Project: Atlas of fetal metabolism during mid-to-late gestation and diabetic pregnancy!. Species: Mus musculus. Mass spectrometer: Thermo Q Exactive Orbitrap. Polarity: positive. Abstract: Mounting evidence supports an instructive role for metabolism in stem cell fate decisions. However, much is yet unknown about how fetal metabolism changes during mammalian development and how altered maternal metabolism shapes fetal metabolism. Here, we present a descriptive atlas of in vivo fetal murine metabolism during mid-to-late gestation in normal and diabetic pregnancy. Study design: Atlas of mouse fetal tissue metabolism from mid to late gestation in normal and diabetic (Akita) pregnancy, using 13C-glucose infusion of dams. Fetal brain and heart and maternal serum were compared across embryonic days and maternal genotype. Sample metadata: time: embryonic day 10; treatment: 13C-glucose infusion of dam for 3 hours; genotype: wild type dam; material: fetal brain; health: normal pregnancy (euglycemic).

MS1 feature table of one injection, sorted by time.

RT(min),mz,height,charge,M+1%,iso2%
24.18,196.118,3.8e3,-,-,-
24.24,327.077,4.8e3,-,-,-
24.24,309.180,3.9e3,-,-,-
24.24,192.138,3.4e3,-,-,-
24.29,194.997,1.6e4,-,-,-
24.29,257.221,4.3e3,-,-,-
24.36,210.028,6.9e3,-,-,-
24.36,298.273,3.3e3,-,-,-
24.48,285.180,3.8e3,-,-,-
24.48,212.164,3.6e3,-,-,-
24.53,170.154,3.8e3,-,-,-
24.53,199.133,3.4e3,-,-,-
24.60,500.889,3.7e3,-,-,-
24.66,258.278,5.3e3,-,-,-
24.66,392.959,4.0e3,-,-,-
24.66,198.055,3.3e3,-,-,-
24.71,242.175,4.4e3,-,-,-
24.71,495.933,4.3e3,-,-,-
24.84,213.094,1.2e4,-,-,-
24.84,201.148,4.8e3,-,-,-
24.84,241.216,4.5e3,-,-,-
24.84,246.170,3.4e3,-,-,-
24.84,536.164,3.3e3,-,-,-
24.90,194.154,6.0e3,-,-,-
24.90,306.299,3.4e3,-,-,-
24.90,155.081,3.3e3,-,-,-
24.90,254.149,3.3e3,-,-,-
24.95,452.393,4.0e3,-,-,-
25.02,171.120,7.1e3,-,-,-
25.02,316.283,4.3e3,-,-,-
25.02,331.185,3.3e3,-,-,-
25.08,127.087,4.7e3,-,-,-
25.08,179.106,4.5e3,-,-,-
25.08,268.103,3.7e3,-,-,-
25.08,364.341,3.2e3,-,-,-
25.26,138.091,4.0e3,-,-,-
25.26,199.096,3.8e3,-,-,-
25.32,230.247,5.9e4,1,16,-
25.38,171.120,7.3e3,-,-,-
25.38,171.105,5.4e3,-,-,-
